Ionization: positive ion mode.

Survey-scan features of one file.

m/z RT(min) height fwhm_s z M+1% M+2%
676.616 15.07 2.1e1 4 1 68 -
239.227 15.07 1.6e1 3 - - -
670.579 15.07 1.5e1 6 - - -
145.954 15.08 5.1e1 2 - - -
284.898 15.08 3.7e1 6 - - -
547.451 15.08 1.5e1 6 - - -
520.447 15.09 3.2e1 3 - - -
532.456 15.09 2.4e1 7 - - -
709.062 15.09 1.9e1 6 - - -
505.213 15.09 2.5e1 5 - - -
480.421 15.09 2.2e1 4 - - -
522.465 15.10 4.1e1 13 - - -
650.598 15.10 3.5e1 10 - - -
138.981 15.10 3.1e1 11 - - -
114.020 15.10 3.0e1 8 - - -
574.496 15.10 3.0e1 14 - - -
103.963 15.10 1.7e1 7 - - -
530.218 15.10 1.6e1 3 - - -
637.617 15.10 1.6e1 5 - - -
991.456 15.11 4.2e1 6 1 51 -
592.537 15.11 3.5e1 4 - - -
593.540 15.11 3.2e1 10 - - -
690.630 15.11 2.3e1 4 - - -
553.506 15.11 2.0e1 9 - - -
538.164 15.11 2.0e1 4 - - -
447.221 15.11 1.4e1 3 - - -
554.516 15.12 3.5e1 10 - - -
604.525 15.12 3.0e1 3 - - -
244.874 15.12 1.8e1 5 - - -
315.277 15.12 1.4e1 6 - - -
100.016 15.13 5.9e1 37 - - -
580.532 15.13 4.2e1 3 - - -
510.469 15.13 3.8e1 3 - - -
494.436 15.13 3.1e1 5 - - -
609.580 15.13 2.4e1 4 - - -
591.510 15.13 2.3e1 7 - - -
498.469 15.13 2.3e1 9 - - -
694.639 15.13 1.5e1 6 - - -
1014.414 15.13 1.3e1 4 - - -
182.963 15.14 7.0e1 8 - - -
554.400 15.14 3.1e1 6 - - -
578.524 15.15 4.4e1 13 - - -
496.454 15.15 4.2e1 10 - - -
608.560 15.15 3.8e1 6 - - -
533.438 15.15 2.1e1 4 - - -
337.252 15.15 2.0e1 2 - - -
662.604 15.15 2.0e1 5 - - -
688.608 15.15 1.8e1 6 - - -
607.554 15.15 1.8e1 4 - - -
584.191 15.15 1.6e1 6 3 116 -
514.492 15.15 1.5e1 5 - - -
529.211 15.15 5.6e1 4 - - -
549.476 15.15 2.2e1 5 - - -
523.472 15.15 2.0e1 4 - - -
113.522 15.15 2.0e1 4 - - -
672.596 15.15 1.4e1 4 - - -
538.497 15.16 5.1e1 12 1 53 -
526.487 15.16 3.8e1 7 1 29 -
509.459 15.16 2.0e1 7 - - -
927.169 15.16 1.4e1 3 - - -
678.624 15.17 2.8e1 3 - - -
680.630 15.17 1.8e1 6 - - -
167.984 15.17 1.7e1 4 - - -
689.069 15.17 1.4e1 3 - - -
534.465 15.18 4.9e1 14 - - -
223.981 15.18 4.8e1 7 - - -
634.574 15.18 3.9e1 11 - - -
621.567 15.18 3.5e1 5 - - -
546.460 15.18 3.2e1 9 - - -
639.107 15.18 1.9e1 5 - - -
286.889 15.18 1.8e1 7 - - -
573.475 15.18 1.6e1 6 - - -
243.877 15.19 8.5e1 17 - - -
596.554 15.19 3.1e1 6 - - -
453.751 15.19 2.6e1 6 - - -
619.558 15.19 2.5e1 2 - - -
963.504 15.19 1.3e1 5 - - -
115.968 15.20 6.4e1 19 - - -
515.321 15.20 6.3e1 4 - - -
485.260 15.20 5.0e1 3 - - -
522.475 15.20 4.6e1 4 - - -
512.476 15.20 3.3e1 7 - - -
510.354 15.20 2.2e1 6 - - -
558.454 15.20 2.0e1 3 - - -
530.427 15.20 1.5e1 6 - - -
602.530 15.20 2.8e1 4 - - -
581.546 15.20 2.5e1 3 - - -
624.577 15.20 2.4e1 3 - - -
647.587 15.20 1.5e1 4 - - -
484.454 15.21 2.4e1 5 - - -
676.605 15.21 2.2e1 5 - - -
609.156 15.21 1.9e1 3 - - -
167.988 15.21 1.8e1 6 - - -
617.522 15.21 1.7e1 5 - - -
580.156 15.21 1.6e1 5 - - -
256.902 15.21 1.5e1 3 - - -
639.086 15.21 1.4e1 5 - - -
529.213 15.22 3.9e1 7 - - -
646.567 15.22 3.5e1 10 - - -
650.605 15.22 2.5e1 4 - - -
518.442 15.22 2.4e1 4 - - -
565.512 15.22 2.3e1 13 - - -
702.633 15.22 2.2e1 6 - - -
555.521 15.22 1.8e1 4 - - -
528.504 15.22 1.7e1 7 - - -
591.213 15.23 8.5e1 5 - - -
578.514 15.23 4.4e1 9 - - -
574.488 15.23 3.9e1 5 - - -
117.967 15.23 2.9e1 8 - - -
644.561 15.23 2.7e1 3 - - -
688.623 15.23 2.3e1 5 - - -
635.573 15.23 2.1e1 7 - - -
573.464 15.23 1.9e1 9 - - -
302.883 15.23 1.4e1 5 - - -
664.618 15.24 2.8e1 16 - - -
660.577 15.24 2.8e1 8 - - -
100.962 15.24 2.6e1 18 - - -
369.271 15.24 2.1e1 4 - - -
639.618 15.24 1.8e1 3 - - -
671.570 15.24 1.3e1 7 - - -
182.960 15.25 6.2e1 11 - - -
115.969 15.25 5.6e1 19 - - -
524.478 15.25 5.2e1 8 - - -
245.874 15.25 3.9e1 19 - - -
636.594 15.25 3.8e1 5 1 66 -
337.256 15.25 2.3e1 4 - - -
684.592 15.25 1.9e1 5 - - -
565.159 15.25 1.4e1 4 - - -
273.158 15.25 1.3e1 3 - - -
182.186 15.25 1.3e1 9 - - -
142.991 15.26 4.5e1 10 - - -
588.504 15.26 3.6e1 14 - - -
605.540 15.26 2.8e1 14 - - -
633.557 15.26 2.4e1 3 - - -
658.571 15.26 2.3e1 7 - - -
480.422 15.26 2.2e1 6 - - -
188.974 15.26 1.9e1 4 - - -
467.349 15.26 1.6e1 3 - - -
589.197 15.26 6.4e1 4 - - -
526.501 15.26 4.1e1 13 - - -
547.467 15.26 2.1e1 5 - - -
468.423 15.26 2.1e1 3 - - -
244.883 15.26 1.8e1 4 - - -
471.295 15.27 7.2e1 10 - - -
522.463 15.27 5.2e1 5 - - -
611.561 15.27 2.5e1 3 - - -
542.185 15.27 1.7e1 9 - - -
604.534 15.28 4.6e1 6 - - -
799.469 15.29 8.3e1 5 - - -
145.958 15.29 5.4e1 21 - - -
566.518 15.29 5.4e1 4 1 56 -
580.541 15.29 5.0e1 3 - - -
165.990 15.29 4.7e1 18 - - -
630.544 15.29 4.4e1 9 - - -
577.504 15.29 3.2e1 5 - - -
638.594 15.29 2.9e1 5 - - -
114.017 15.29 2.6e1 5 - - -
521.447 15.29 2.4e1 6 - - -
645.553 15.29 1.9e1 3 - - -
665.616 15.29 1.5e1 3 - - -
601.514 15.29 1.4e1 5 - - -
629.119 15.29 1.3e1 4 - - -
562.489 15.30 5.9e1 11 - - -
223.985 15.30 4.4e1 8 - - -
520.454 15.30 3.5e1 15 - - -
624.595 15.30 3.3e1 6 - - -
138.981 15.30 3.2e1 8 - - -
467.254 15.30 2.7e1 6 - - -
395.186 15.30 2.3e1 3 - - -
521.095 15.30 1.7e1 4 - - -
495.433 15.30 1.7e1 5 - - -
508.443 15.31 4.0e1 10 - - -
314.259 15.31 2.7e1 3 - - -
498.479 15.31 2.4e1 4 - - -
338.317 15.31 1.8e1 7 - - -
615.204 15.31 5.8e1 4 - - -
596.559 15.31 5.0e1 5 - - -
575.071 15.31 4.1e1 4 - - -
609.568 15.31 2.7e1 6 - - -
515.311 15.31 2.3e1 3 - - -
700.609 15.31 1.7e1 6 - - -
594.548 15.32 5.2e1 10 - - -
534.468 15.32 4.5e1 14 - - -
270.268 15.32 3.7e1 2 - - -
614.514 15.32 2.9e1 8 - - -
546.467 15.32 2.5e1 7 - - -
617.540 15.32 2.0e1 7 - - -
496.446 15.33 3.6e1 7 - - -
568.539 15.33 3.5e1 4 - - -
142.988 15.33 3.0e1 4 - - -
581.554 15.33 2.2e1 5 - - -
530.425 15.33 2.0e1 5 - - -
102.129 15.33 1.3e1 5 - - -
610.572 15.34 4.2e1 6 - - -
638.582 15.34 3.2e1 3 - - -
337.259 15.34 3.0e1 6 - - -
525.488 15.34 2.7e1 5 - - -
603.514 15.34 2.3e1 9 - - -
623.582 15.34 2.3e1 9 - - -
521.458 15.34 1.9e1 6 - - -
631.549 15.34 1.7e1 5 - - -
730.656 15.34 1.6e1 7 - - -
538.498 15.35 6.1e1 4 1 46 -
574.498 15.35 4.8e1 3 - - -
660.590 15.35 3.3e1 3 - - -
630.531 15.35 3.2e1 8 - - -
114.020 15.35 2.6e1 17 - - -
117.965 15.35 2.0e1 11 - - -
712.616 15.35 1.4e1 5 - - -
427.275 15.36 7.4e1 9 - - -
243.875 15.36 6.2e1 4 1 25 -
223.982 15.36 4.5e1 4 - - -
510.467 15.36 4.4e1 3 - - -
549.480 15.36 2.0e1 3 - - -
536.479 15.37 6.4e1 20 - - -
648.594 15.37 4.1e1 7 - - -
688.618 15.37 2.6e1 6 - - -
453.748 15.37 2.3e1 5 - - -
111.691 15.37 1.5e1 5 - - -
532.240 15.37 1.3e1 4 - - -
592.538 15.37 5.2e1 3 - - -
506.434 15.37 3.2e1 7 1 40 -
529.221 15.37 2.6e1 5 - - -
501.335 15.37 2.5e1 7 - - -
553.519 15.38 3.0e1 3 - - -
547.467 15.38 2.3e1 9 - - -
554.521 15.39 5.4e1 7 1 38 -
622.586 15.39 4.9e1 15 - - -
568.530 15.39 4.2e1 3 - - -
508.454 15.39 3.9e1 10 - - -
635.586 15.39 2.5e1 7 - - -
675.606 15.39 1.6e1 3 - - -
654.537 15.39 1.3e1 4 - - -
548.480 15.40 5.3e1 20 - - -
662.598 15.40 3.6e1 8 - - -
676.615 15.40 3.5e1 6 - - -
572.465 15.40 3.4e1 7 - - -
628.534 15.40 2.8e1 6 - - -
597.572 15.40 2.3e1 7 - - -
663.611 15.40 2.0e1 4 - - -
165.990 15.41 3.4e1 11 - - -
672.597 15.41 2.9e1 7 1 60 -
110.023 15.41 2.7e1 20 - - -
575.504 15.41 2.4e1 4 - - -
523.463 15.41 2.4e1 8 - - -
927.164 15.41 1.8e1 5 - - -
583.573 15.41 1.8e1 4 - - -
767.424 15.41 1.7e1 5 - - -
522.468 15.42 6.0e1 17 - - -
186.975 15.42 6.0e1 7 - - -
531.240 15.42 4.9e1 4 - - -
510.472 15.42 4.6e1 6 - - -
595.558 15.42 2.9e1 3 - - -
569.542 15.42 2.3e1 5 - - -
453.755 15.42 2.3e1 4 - - -
615.519 15.42 2.2e1 2 - - -
136.025 15.42 1.4e1 7 - - -
562.497 15.42 5.7e1 7 - - -
648.585 15.42 4.8e1 3 - - -
662.609 15.42 4.3e1 3 - - -
567.521 15.42 4.1e1 3 - - -
658.565 15.42 3.7e1 5 - - -
591.525 15.42 3.0e1 14 - - -
511.473 15.42 2.8e1 3 - - -
484.452 15.42 2.3e1 10 - - -
555.522 15.42 2.1e1 8 - - -
101.075 15.43 6.2e1 22 - - -
313.255 15.43 4.9e1 5 - - -
636.597 15.43 4.5e1 6 - - -
607.542 15.43 2.9e1 4 - - -
642.551 15.43 2.6e1 4 - - -
611.586 15.43 2.5e1 6 - - -
587.498 15.43 1.8e1 4 - - -
182.963 15.44 6.3e1 6 - - -
563.495 15.44 4.0e1 8 - - -
640.527 15.44 1.6e1 4 - - -
671.583 15.44 1.3e1 4 - - -
383.255 15.45 6.7e1 9 - - -
538.498 15.45 6.3e1 8 - - -
590.514 15.45 5.5e1 17 - - -
526.491 15.45 4.3e1 9 - - -
674.602 15.45 3.1e1 15 - - -
686.596 15.45 2.0e1 4 - - -
100.963 15.45 1.7e1 8 - - -
144.986 15.46 6.0e1 5 - - -
566.515 15.46 5.9e1 3 - - -
604.537 15.46 5.0e1 3 - - -
512.485 15.46 4.3e1 10 1 44 -
223.982 15.46 3.9e1 24 - - -
337.251 15.46 3.7e1 7 - - -
551.496 15.46 3.6e1 2 - - -
629.517 15.46 1.9e1 4 - - -
698.591 15.46 1.6e1 3 - - -
500.479 15.46 1.3e1 6 - - -
634.562 15.47 5.1e1 6 - - -
646.570 15.47 4.5e1 5 - - -
598.568 15.47 2.1e1 5 - - -
229.135 15.47 1.9e1 6 - - -
631.535 15.47 1.9e1 4 - - -
673.589 15.47 1.5e1 5 - - -
552.509 15.47 7.8e1 20 - - -
630.540 15.47 3.6e1 5 - - -
621.564 15.47 2.8e1 3 - - -
527.494 15.47 2.4e1 4 - - -
524.476 15.48 6.7e1 5 - - -
602.513 15.48 3.9e1 8 - - -
646.582 15.48 3.9e1 8 - - -
716.640 15.48 1.9e1 3 - - -
578.519 15.49 6.5e1 6 - - -
524.488 15.49 6.0e1 5 - - -
606.539 15.49 5.3e1 4 - - -
508.451 15.49 4.5e1 17 - - -
600.496 15.49 2.9e1 7 - - -
509.442 15.49 2.5e1 9 - - -
499.470 15.49 1.4e1 3 - - -
334.294 15.50 6.5e1 5 - - -
594.556 15.50 6.1e1 7 - - -
623.574 15.50 2.3e1 3 - - -
730.666 15.50 1.5e1 4 - - -
540.508 15.51 5.8e1 13 1 40 -
624.589 15.51 4.4e1 6 - - -
662.600 15.51 4.1e1 8 - - -
427.275 15.51 3.2e1 3 - - -
383.259 15.51 3.2e1 5 - - -
663.614 15.51 2.5e1 4 - - -
146.977 15.51 2.4e1 5 - - -
497.459 15.51 2.0e1 9 - - -
507.231 15.52 6.8e1 13 - - -
525.476 15.52 4.1e1 11 - - -
565.515 15.52 3.4e1 6 - - -
591.514 15.52 3.0e1 6 - - -
572.482 15.53 3.1e1 10 - - -
631.546 15.53 2.6e1 4 - - -
692.664 15.53 2.3e1 5 - - -
650.610 15.53 5.5e1 16 - - -
182.959 15.53 5.3e1 4 - - -
581.526 15.53 3.6e1 6 - - -
658.578 15.53 3.5e1 4 - - -
506.433 15.53 2.7e1 7 - - -
138.980 15.53 2.6e1 11 - - -
470.446 15.53 1.9e1 5 - - -
518.441 15.53 1.9e1 4 - - -
110.019 15.53 1.7e1 7 - - -
552.502 15.54 6.8e1 4 1 55 -
650.599 15.54 5.9e1 7 - - -
554.521 15.54 5.9e1 4 - - -
526.495 15.54 5.1e1 8 - - -
531.235 15.54 4.2e1 7 - - -
663.594 15.54 2.9e1 6 - - -
605.537 15.54 2.7e1 7 - - -
114.018 15.54 2.4e1 13 - - -
592.529 15.55 7.7e1 8 - - -
576.505 15.55 6.5e1 24 1 45 -
562.503 15.55 5.8e1 5 - - -
568.536 15.55 5.7e1 9 - - -
636.585 15.55 5.1e1 7 - - -
546.458 15.55 3.8e1 12 - - -
142.990 15.55 3.3e1 7 - - -
549.477 15.55 3.3e1 9 - - -
642.550 15.55 3.0e1 3 - - -
647.585 15.55 2.3e1 4 - - -
535.461 15.55 2.0e1 6 - - -
563.497 15.56 3.6e1 5 - - -
621.566 15.56 3.3e1 3 - - -
515.310 15.56 1.7e1 3 - - -
560.473 15.57 5.3e1 5 - - -
660.590 15.57 4.4e1 7 - - -
609.567 15.57 3.6e1 9 - - -
603.512 15.57 3.0e1 4 - - -
612.590 15.57 2.0e1 4 - - -
273.152 15.57 1.6e1 4 - - -
602.521 15.58 4.8e1 6 - - -
526.502 15.58 4.8e1 4 - - -
539.495 15.58 3.2e1 4 - - -
165.993 15.58 2.8e1 5 - - -
245.875 15.58 2.8e1 5 - - -
518.429 15.58 2.4e1 4 - - -
659.588 15.58 1.8e1 4 - - -
730.647 15.58 1.6e1 4 - - -
592.522 15.58 7.0e1 4 - - -
580.541 15.58 6.3e1 3 - - -
574.487 15.58 4.9e1 3 - - -
676.611 15.58 3.6e1 8 - - -
337.252 15.58 3.1e1 7 - - -
555.534 15.58 2.3e1 9 - - -
101.012 15.58 2.0e1 16 - - -
468.429 15.58 1.7e1 4 - - -
113.966 15.58 1.5e1 8 - - -
728.634 15.58 1.3e1 3 - - -
694.665 15.58 1.3e1 4 - - -
632.564 15.59 5.2e1 12 - - -
579.523 15.59 4.1e1 6 - - -
142.993 15.59 3.1e1 8 - - -
561.476 15.59 3.0e1 13 - - -
146.983 15.59 2.6e1 3 - - -
541.501 15.59 2.5e1 6 - - -
509.460 15.59 2.2e1 6 - - -
652.606 15.60 4.2e1 7 - - -
593.535 15.60 3.9e1 4 - - -
674.611 15.60 3.5e1 5 - - -
